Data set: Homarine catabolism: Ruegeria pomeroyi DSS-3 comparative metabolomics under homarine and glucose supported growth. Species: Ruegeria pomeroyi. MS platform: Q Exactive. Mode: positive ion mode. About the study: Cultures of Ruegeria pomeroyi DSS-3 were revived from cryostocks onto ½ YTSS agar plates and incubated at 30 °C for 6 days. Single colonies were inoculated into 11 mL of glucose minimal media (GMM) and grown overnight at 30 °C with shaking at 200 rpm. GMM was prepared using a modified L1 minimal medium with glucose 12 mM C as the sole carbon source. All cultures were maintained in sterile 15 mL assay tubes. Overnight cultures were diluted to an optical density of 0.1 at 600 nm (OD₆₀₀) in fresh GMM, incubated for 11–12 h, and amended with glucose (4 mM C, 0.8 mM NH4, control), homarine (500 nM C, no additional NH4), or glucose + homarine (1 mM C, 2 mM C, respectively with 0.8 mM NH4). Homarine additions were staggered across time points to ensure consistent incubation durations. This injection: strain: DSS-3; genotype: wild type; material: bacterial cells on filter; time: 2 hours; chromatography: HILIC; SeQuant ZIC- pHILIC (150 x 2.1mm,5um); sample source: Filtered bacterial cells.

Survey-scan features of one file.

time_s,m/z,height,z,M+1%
71,127.0729,5.9e4,-,-
71,256.1657,2.8e4,-,-
71,536.1659,5.8e4,-,-
71,106.0530,4.3e4,-,-
72,453.2379,1.2e5,2,59
72,694.3286,1.0e5,-,-
72,274.2740,6.7e4,-,-
72,290.2690,5.9e4,-,-
72,730.5334,5.8e4,-,-
72,888.4444,5.0e4,-,-
73,91.0297,1.2e5,-,-
73,227.3105,7.7e4,-,-
73,240.1424,5.4e4,-,-
74,551.2712,1.6e5,-,-
74,252.1663,7.2e4,-,-
74,137.1155,4.6e4,-,-
75,542.3901,1.7e5,-,-
75,681.3448,1.3e5,-,-
75,540.3741,1.3e5,-,-
75,444.2229,1.2e5,-,-
76,656.3487,1.5e5,-,-
76,668.3489,1.3e5,-,-
76,571.8228,1.3e5,-,-
76,564.8025,1.3e5,-,-
76,506.3497,1.1e5,-,-
76,572.4023,7.6e4,-,-
76,426.2334,6.2e4,-,-
77,446.2923,1.5e5,-,-
77,404.2819,1.3e5,-,-
77,514.3586,1.3e5,-,-
77,462.3235,1.2e5,-,-
77,602.3009,1.1e5,-,-
77,589.2255,9.9e4,-,-
77,432.2750,9.1e4,-,-
77,574.4143,8.0e4,-,-
77,212.1436,6.0e4,-,-
78,763.4151,1.6e5,-,-
78,454.3018,1.4e5,-,-
78,512.3794,1.3e5,-,-
78,473.2647,1.3e5,-,-
78,402.2657,1.2e5,-,-
78,424.3058,1.1e5,-,-
78,60.0582,1.0e5,-,-
78,227.3073,9.9e4,-,-
79,508.2390,1.5e5,-,-
79,526.2761,1.4e5,-,-
79,300.7002,1.3e5,-,-
79,538.2863,1.2e5,-,-
80,456.3172,1.6e5,-,-
80,512.3442,1.1e5,-,-
80,600.3214,1.0e5,-,-
80,305.2112,9.4e4,-,-
80,486.3645,9.0e4,-,-
81,455.3410,1.6e5,-,-
81,448.3081,1.6e5,-,-
81,410.1661,1.3e5,-,-
81,614.3011,1.3e5,-,-
81,468.3169,1.2e5,-,-
81,176.1394,9.2e4,-,-
81,391.2840,9.0e4,-,-
81,105.0452,8.6e4,-,-
81,375.1653,8.6e4,-,-
82,424.3265,1.2e5,-,-
82,630.2972,1.2e5,-,-
82,318.2064,1.0e5,-,-
82,250.0511,7.1e4,-,-
82,542.2808,6.6e4,-,-
82,410.2525,6.4e4,-,-
82,313.1790,5.6e4,-,-
82,315.1958,1.1e5,-,-
82,516.3739,1.1e5,-,-
82,458.2532,1.1e5,-,-
82,426.1974,9.4e4,-,-
82,368.3010,9.2e4,-,-
82,366.2279,8.5e4,-,-
82,380.2281,7.1e4,-,-
82,380.2432,6.9e4,-,-
82,460.2528,6.6e4,-,-
83,301.1800,1.3e5,-,-
83,415.2114,1.1e5,-,-
83,382.1706,1.1e5,-,-
83,378.2280,7.1e4,-,-
83,420.2377,7.0e4,-,-
83,151.1311,6.3e4,-,-
83,111.0920,4.9e4,-,-
84,380.1916,1.5e5,-,-
84,425.3110,1.2e5,-,-
84,397.1470,1.2e5,-,-
84,350.2322,1.0e5,-,-
84,287.2005,9.2e4,-,-
84,352.2113,9.0e4,-,-
84,360.2382,5.8e4,-,-
84,298.2010,5.7e4,-,-
84,344.2221,5.2e4,-,-
84,418.2604,4.6e4,-,-
85,303.1955,1.5e5,-,-
85,362.2329,1.1e5,-,-
85,406.2077,7.1e4,-,-
85,255.1591,7.1e4,-,-
85,486.3277,6.9e4,-,-
85,273.1851,5.6e4,-,-
85,305.1746,5.5e4,-,-
85,123.3942,4.2e4,-,-
86,628.2814,1.6e5,-,-
86,454.2551,8.8e4,-,-
86,285.1484,8.0e4,-,-
86,472.3483,7.5e4,-,-
86,291.1954,7.3e4,-,-
86,458.2952,6.8e4,-,-
86,322.2014,6.8e4,-,-
86,472.3123,6.3e4,-,-
86,307.1901,5.2e4,-,-
87,390.2654,1.0e5,-,-
87,376.2137,1.0e5,-,-
87,444.3437,9.9e4,-,-
87,330.2069,9.7e4,-,-
87,369.2678,9.3e4,-,-
87,378.2127,9.2e4,-,-
87,442.3012,8.4e4,-,-
87,289.1798,7.6e4,-,-
87,430.3011,7.1e4,-,-
87,532.2605,7.0e4,-,-
87,292.1907,6.5e4,-,-
87,239.1642,5.7e4,-,-
88,396.2595,1.3e5,-,-
88,434.2212,1.2e5,-,-
88,73.0404,1.1e5,-,-
88,300.2173,1.0e5,-,-
88,428.3224,8.8e4,-,-
88,327.1596,8.1e4,-,-
88,275.1278,7.5e4,-,-
88,319.1905,7.5e4,-,-
88,531.2847,7.5e4,-,-
88,283.1692,7.3e4,-,-
88,267.1954,6.8e4,-,-
88,518.3536,6.7e4,-,-
88,259.1694,6.6e4,-,-
88,555.3126,6.1e4,-,-
88,504.3373,5.4e4,-,-
88,273.1486,5.4e4,-,-
88,251.1641,5.3e4,-,-
89,228.1497,1.4e5,-,-
89,285.1849,1.2e5,-,-
89,294.2063,9.1e4,-,-
89,336.2021,8.6e4,-,-
89,299.1643,8.5e4,-,-
89,237.1850,8.0e4,-,-
89,427.3093,7.7e4,-,-
89,334.2381,7.1e4,-,-
89,268.1544,6.7e4,-,-
89,334.1863,6.6e4,-,-
89,275.1642,6.3e4,-,-
89,318.1915,5.5e4,-,-
89,258.2065,5.3e4,-,-
90,332.2221,1.0e5,-,-
90,334.2013,9.3e4,-,-
90,287.1641,9.2e4,-,-
90,317.1750,7.8e4,-,-
90,331.1904,7.5e4,-,-
90,227.3001,6.7e4,-,-
90,322.2375,6.7e4,-,-
90,316.1904,6.5e4,-,-
90,308.1341,5.1e4,-,-
90,306.2060,4.8e4,-,-
90,125.1076,4.8e4,-,-
90,293.1957,4.2e4,-,-
91,458.3331,1.3e5,-,-
91,589.2891,1.3e5,-,-
91,269.1538,8.6e4,-,-
91,360.2538,8.4e4,-,-
91,253.1799,8.1e4,-,-
91,366.2131,7.4e4,-,-
91,221.1538,6.7e4,-,-
91,219.1380,6.0e4,-,-
91,444.2803,5.9e4,-,-
91,257.1535,5.7e4,-,-
91,255.1955,5.4e4,-,-
91,245.1538,4.2e4,-,-
92,307.2115,1.4e5,-,-
92,289.2010,1.3e5,-,-
92,190.0500,1.1e5,-,-
92,426.2332,9.4e4,-,-
92,271.1692,9.0e4,-,-
92,386.3016,8.3e4,-,-
92,474.3273,7.6e4,-,-
92,370.2801,7.4e4,-,-
92,488.3070,6.8e4,-,-
92,364.2478,6.6e4,-,-
92,225.1486,6.5e4,-,-
92,246.1702,6.4e4,-,-
92,379.2087,6.2e4,-,-
92,401.2942,5.9e4,-,-
92,235.1693,5.7e4,-,-
92,205.1226,5.7e4,-,-
92,273.2539,4.7e4,-,-
92,139.1119,4.7e4,-,-
92,237.1486,4.7e4,-,-
92,293.1746,4.7e4,-,-
92,254.2117,4.3e4,-,-
92,536.1651,4.2e4,-,-
